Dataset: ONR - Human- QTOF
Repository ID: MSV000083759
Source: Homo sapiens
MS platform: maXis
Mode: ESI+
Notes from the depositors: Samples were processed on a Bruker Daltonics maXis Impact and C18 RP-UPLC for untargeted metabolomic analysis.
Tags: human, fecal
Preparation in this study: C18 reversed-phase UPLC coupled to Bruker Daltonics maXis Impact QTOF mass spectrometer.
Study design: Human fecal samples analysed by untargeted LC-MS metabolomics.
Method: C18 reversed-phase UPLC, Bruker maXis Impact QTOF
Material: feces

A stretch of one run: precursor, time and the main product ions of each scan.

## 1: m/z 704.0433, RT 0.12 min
strong (>30%): 644.007
medium (5-30%): 602.029 645.015
weak (<5%): 582.014

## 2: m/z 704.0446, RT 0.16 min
strong (>30%): 644.011
medium (5-30%): 602.017 645.011

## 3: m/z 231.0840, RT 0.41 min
strong (>30%): 142.086 229.155
medium (5-30%): 70.065 114.055 114.091 139.085 143.085 184.108
weak (<5%): 96.080 97.066 100.076 111.050 121.073 124.073 126.090 134.057 138.097 140.032 141.068 143.001 147.093 151.038 160.073

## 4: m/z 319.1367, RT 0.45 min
strong (>30%): 319.135
medium (5-30%): 112.991 125.024 157.050 160.075 161.021 201.072 317.112
weak (<5%): 97.027 109.029 114.063 130.088 135.048 152.073 152.988 154.998 167.067 173.010 176.086 178.094 181.062 184.076 189.003 217.039 225.078 230.074 317.098 317.161

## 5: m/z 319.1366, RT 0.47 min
strong (>30%): 319.135
medium (5-30%): 97.030 125.024 142.083 155.002 173.012 191.024 201.074 301.122
weak (<5%): 99.046 101.058 108.045 109.028 116.984 121.064 140.071 157.049 158.995 160.076 161.024 165.051 171.078 193.048 205.099 209.083 228.109 261.150 317.131

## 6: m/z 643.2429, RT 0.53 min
strong (>30%): 643.242
weak (<5%): 319.140 330.106 374.093 413.141 423.145 463.184 583.236 625.237

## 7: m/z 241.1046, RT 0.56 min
strong (>30%): 95.058 98.060 107.085 110.022 110.066 120.080 124.076 134.064 137.058 140.000 140.068 141.101 150.055 152.069 162.056 163.122 175.031 180.028 193.096 194.082 205.097 205.136 223.140 239.136
medium (5-30%): 136.075 137.108 147.044 153.055

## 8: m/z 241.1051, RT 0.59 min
strong (>30%): 82.052 94.067 95.060 96.080 100.077 120.082 123.052 124.077 127.006 127.049 133.065 137.060 141.103 142.086 148.076 149.069 152.072 163.037 177.057 179.112 193.133 194.119 205.131 241.106

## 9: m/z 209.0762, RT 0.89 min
strong (>30%): 144.044 162.055
medium (5-30%): 116.049 134.060 145.048 148.039 163.058

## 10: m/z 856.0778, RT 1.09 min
strong (>30%): 235.058
medium (5-30%): 236.061 644.011
weak (<5%): 645.012

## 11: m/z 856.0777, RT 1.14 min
strong (>30%): 235.057
medium (5-30%): 236.062 644.008
weak (<5%): 413.143

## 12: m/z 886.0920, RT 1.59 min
strong (>30%): 265.068
medium (5-30%): 265.143 266.073 644.006 645.007
weak (<5%): 266.144

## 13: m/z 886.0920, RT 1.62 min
strong (>30%): 265.069
medium (5-30%): 265.142 266.072 644.009
weak (<5%): 645.012

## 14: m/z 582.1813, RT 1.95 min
strong (>30%): 303.086
medium (5-30%): 151.040 304.090
weak (<5%): 305.095

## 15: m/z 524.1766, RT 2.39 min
strong (>30%): 303.087
medium (5-30%): 147.045 151.039 152.042 165.054 171.098 283.156 285.074 304.093

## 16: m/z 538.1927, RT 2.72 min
strong (>30%): 303.086
medium (5-30%): 151.039 152.043 165.050 283.149 295.120 304.092 483.154 535.174
weak (<5%): 163.036 181.050 267.119 281.140

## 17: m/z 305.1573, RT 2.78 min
strong (>30%): 137.060 305.157
medium (5-30%): 122.036 138.062
weak (<5%): 153.072 181.066

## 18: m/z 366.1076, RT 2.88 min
strong (>30%): 153.054 154.062 185.081
medium (5-30%): 98.976 110.975 125.059 128.985 155.067 170.057 186.084 201.007 219.018 237.028 241.037 255.020 280.025 283.047 298.038 313.058
weak (<5%): 127.039 139.039 146.997 169.051 259.047 273.025 287.044 295.053 301.059

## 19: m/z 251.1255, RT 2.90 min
strong (>30%): 251.125
medium (5-30%): 98.973 109.070 110.975 149.052 149.072 150.093 151.122 153.053 157.059 161.057 163.035 163.074 168.041 169.054 170.056 183.065 192.035 203.064 211.053

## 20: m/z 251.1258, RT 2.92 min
strong (>30%): 251.125
medium (5-30%): 110.975 121.070 139.040 153.055 155.004 169.051 170.057 183.064 233.061
weak (<5%): 119.045 151.121 167.038 168.042 183.039 193.081 225.003

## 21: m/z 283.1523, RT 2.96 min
strong (>30%): 283.152
medium (5-30%): 98.976 114.066 125.060 133.099 147.080 160.056 161.060 177.139 178.992 219.148 237.159 249.161 265.151 267.158 281.138
weak (<5%): 91.054 101.058 109.076 122.060 131.034 158.061 167.084 175.085 199.070 235.139 247.146 247.180

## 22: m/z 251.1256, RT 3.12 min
strong (>30%): 251.125
medium (5-30%): 192.078 205.052 219.149
weak (<5%): 110.976 117.071 121.062 125.057 143.089 152.044 153.053 161.102 163.079 167.048 177.055 181.049 181.988 191.069 191.153 233.091 237.158 241.036

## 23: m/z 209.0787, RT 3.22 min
strong (>30%): 151.063
medium (5-30%): 84.961 91.056 98.975 105.069 109.075 121.066 152.064 164.069 209.081
weak (<5%): 103.053 119.087 123.116 131.085 135.043 137.061 137.106 143.000 149.058 149.097 198.056

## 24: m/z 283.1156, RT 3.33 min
strong (>30%): 172.061 177.139 247.144 265.148 281.136 283.115
medium (5-30%): 114.066 126.055 128.070 144.065 178.142 205.135 219.151 223.145 248.145 266.153
weak (<5%): 99.044 105.071 119.088 123.045 123.078 125.059 140.079 149.095 165.089 170.055 186.091 191.156

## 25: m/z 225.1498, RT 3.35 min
strong (>30%): 179.154 207.149
medium (5-30%): 95.060 96.068 109.076 208.152

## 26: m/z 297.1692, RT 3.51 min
strong (>30%): 297.168
medium (5-30%): 141.066 181.049 279.164 295.113 295.152
weak (<5%): 95.060 98.975 107.086 109.065 119.086 123.079 133.101 135.083 145.064 149.061 153.139 163.121 165.058 179.070 189.052 207.149 219.148 222.080 223.088 235.138 251.126 261.159

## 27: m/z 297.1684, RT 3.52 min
strong (>30%): 297.168
medium (5-30%): 141.066 181.051 279.163 295.151
weak (<5%): 117.069 119.086 121.074 123.042 123.080 125.062 133.103 135.082 137.061 145.101 149.095 159.081 161.098 173.096 179.078 203.068 222.080 233.163 251.131 261.161 281.137 295.075 295.117

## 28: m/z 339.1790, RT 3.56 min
strong (>30%): 339.178
medium (5-30%): 121.066 180.066 235.145 253.154 321.132 323.197 337.125 337.163
weak (<5%): 95.049 138.055 138.091 167.108 198.077 205.134 213.039 230.154 231.053 247.143 249.163 277.160 295.165 295.193 303.209 321.172 321.224 322.195 323.151

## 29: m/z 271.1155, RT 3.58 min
strong (>30%): 165.070 215.128 271.115
medium (5-30%): 95.086 105.070 125.059 133.100 151.120 152.131 153.069 153.139 155.084 157.064 167.108 177.092 181.060 181.134 182.074 195.032 210.184 211.005 211.073 228.197 229.016 231.055 247.027 251.176 269.184

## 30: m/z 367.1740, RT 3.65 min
strong (>30%): 367.174
medium (5-30%): 167.069 205.083 327.176 345.187 349.169 351.179 351.216 365.159 365.194
weak (<5%): 105.070 123.080 139.076 167.105 181.088 182.082 187.071 199.063 200.091 217.078 223.093 235.089 237.111 251.124 253.106 267.155 346.194 352.220

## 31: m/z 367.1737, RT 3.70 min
strong (>30%): 367.174
medium (5-30%): 349.165 349.203 351.180 351.213 365.156 365.192
weak (<5%): 95.086 99.045 109.065 125.096 137.075 151.038 152.072 180.100 181.095 193.085 195.061 211.095 218.104 231.100 239.124 251.123 279.119 305.133 305.192 309.131 309.168

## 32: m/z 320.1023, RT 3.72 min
strong (>30%): 98.975 136.076 159.086 164.070 167.070 275.101 305.136
medium (5-30%): 107.049 110.976 116.986 123.079 124.077 132.082 134.996 137.063 139.039 149.097 158.997 161.062 161.096 181.050 187.075 189.091 207.102 219.101 249.114 265.152 305.190

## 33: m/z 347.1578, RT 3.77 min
strong (>30%): 204.064 347.157
medium (5-30%): 93.033 97.066 107.048 109.065 125.060 135.080 137.058 137.100 148.073 149.097 153.055 165.091 167.108 177.097 181.048 181.123 189.097 209.117 215.146 218.120 227.069 229.073 261.103 333.164 345.151 345.181

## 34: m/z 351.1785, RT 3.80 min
strong (>30%): 351.179
medium (5-30%): 125.060 153.055 293.136 333.169 349.162
weak (<5%): 93.033 105.069 109.073 111.081 121.067 123.082 126.063 137.097 141.067 149.058 152.079 157.133 158.068 161.093 219.074 221.089 235.097 287.137 291.121 333.129 335.143 335.181

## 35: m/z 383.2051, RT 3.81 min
strong (>30%): 381.187 383.204
medium (5-30%): 151.075 247.142 339.188 363.178 365.195
weak (<5%): 109.065 123.042 123.080 125.096 149.098 157.100 163.078 167.069 181.047 211.095 219.153 223.095 265.148 267.118 267.159 323.144 325.163 353.189 363.143 366.208 367.209

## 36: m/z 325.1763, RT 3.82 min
strong (>30%): 83.086 126.092 136.076 137.060 164.071 182.081 323.147
medium (5-30%): 165.055 200.092 305.137 323.180
weak (<5%): 108.081 127.094 154.087 183.066 183.081

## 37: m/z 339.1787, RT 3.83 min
strong (>30%): 249.113 339.179
medium (5-30%): 98.976 110.976 159.081 164.070 167.070 187.075 219.102 304.192 322.202 323.185 337.163
weak (<5%): 122.061 128.984 136.076 150.091 161.098 170.998 173.059 181.048 181.088 189.089 205.086 230.069 250.115 265.038 321.168

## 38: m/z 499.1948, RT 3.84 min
strong (>30%): 499.195
medium (5-30%): 123.043 241.101 249.115 283.148 497.244
weak (<5%): 137.059 137.097 140.068 151.038 152.076 153.054 159.082 167.070 181.051 225.077 225.110 233.116 239.127 258.084 275.082 279.125 281.110 281.136 378.171 479.265 481.242 496.264

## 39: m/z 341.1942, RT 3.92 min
strong (>30%): 181.050 225.110 339.179 341.193
medium (5-30%): 105.069 109.065 111.080 135.079 137.058 140.046 145.103 163.111 175.077 267.121 267.157 321.169 323.185 339.144
weak (<5%): 95.084 99.043 107.087 121.101 133.063 153.054 163.072 164.074 182.054 268.162

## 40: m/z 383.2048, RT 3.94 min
strong (>30%): 381.191 381.225 383.205
medium (5-30%): 251.129 363.180 365.195 381.156
weak (<5%): 99.045 123.043 125.060 127.077 137.060 153.090 163.039 165.091 196.098 209.117 225.112 249.147 265.143 283.152 293.136 295.118 325.164 335.183 351.178 353.198 366.199

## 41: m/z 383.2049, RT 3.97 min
strong (>30%): 381.191 381.223 383.204
medium (5-30%): 196.097 281.137 365.194
weak (<5%): 119.085 121.066 125.097 127.111 161.103 175.111 179.109 181.052 201.094 203.082 207.102 211.098 251.126 265.147 307.151 325.162 335.186 363.134 363.177 366.196 367.171 367.204

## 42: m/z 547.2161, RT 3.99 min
strong (>30%): 285.132 547.216
medium (5-30%): 267.157 286.135 301.096 319.108
weak (<5%): 305.135

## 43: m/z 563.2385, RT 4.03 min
strong (>30%): 301.097 319.107
medium (5-30%): 227.060 245.071 263.081 285.132 286.134 291.121 293.136 302.100 305.137 320.110 563.239
weak (<5%): 167.071 209.049 247.094 267.158 295.154 321.121 323.150 337.163 347.158

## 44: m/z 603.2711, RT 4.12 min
strong (>30%): 245.070 263.081 415.165
medium (5-30%): 227.060 416.169
weak (<5%): 246.074 264.085 417.169 433.176

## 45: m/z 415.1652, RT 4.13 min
strong (>30%): 227.060 245.070 263.081
medium (5-30%): 171.033 209.049 228.063 246.075 413.215 413.255 415.165
weak (<5%): 153.024 173.061 189.043 205.085 210.053 264.083

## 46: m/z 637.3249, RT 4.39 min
strong (>30%): 343.166 344.174 637.325
medium (5-30%): 345.178 469.259 470.263 512.241
weak (<5%): 513.244

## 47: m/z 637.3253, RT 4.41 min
strong (>30%): 343.167 344.174 637.325
medium (5-30%): 335.185 345.178 469.258 470.265 512.240
weak (<5%): 323.149 513.241

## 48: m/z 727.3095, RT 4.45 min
strong (>30%): 303.088
medium (5-30%): 151.039 180.103 293.187 304.090 335.182 351.177 351.216 367.210
weak (<5%): 168.102 181.050 235.096 311.083 365.192 381.189 383.205 397.195 397.212

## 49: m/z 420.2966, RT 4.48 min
strong (>30%): 109.101 133.065 155.106 229.144 405.191
medium (5-30%): 123.042 125.095 137.095 142.123 149.060 160.132 161.059 161.097 167.069 173.116 179.069 181.050 193.121 196.133 227.125 235.095 265.105 265.144 270.171 307.155 351.216 403.211 420.297

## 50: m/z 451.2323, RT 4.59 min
strong (>30%): 449.218 449.248 451.233
medium (5-30%): 161.134 235.095 255.210 273.222 309.131 335.146 430.333 431.337 433.255 435.272 448.345
weak (<5%): 107.085 111.081 123.081 125.096 249.148 251.125 335.187 393.191 393.227 432.340 434.259 435.236 448.203 449.349

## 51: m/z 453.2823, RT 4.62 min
strong (>30%): 451.233 451.266 453.284
medium (5-30%): 193.133 335.146 433.224 433.257 435.274
weak (<5%): 251.126 285.181 393.197 432.340 435.240 436.277 450.222 450.253
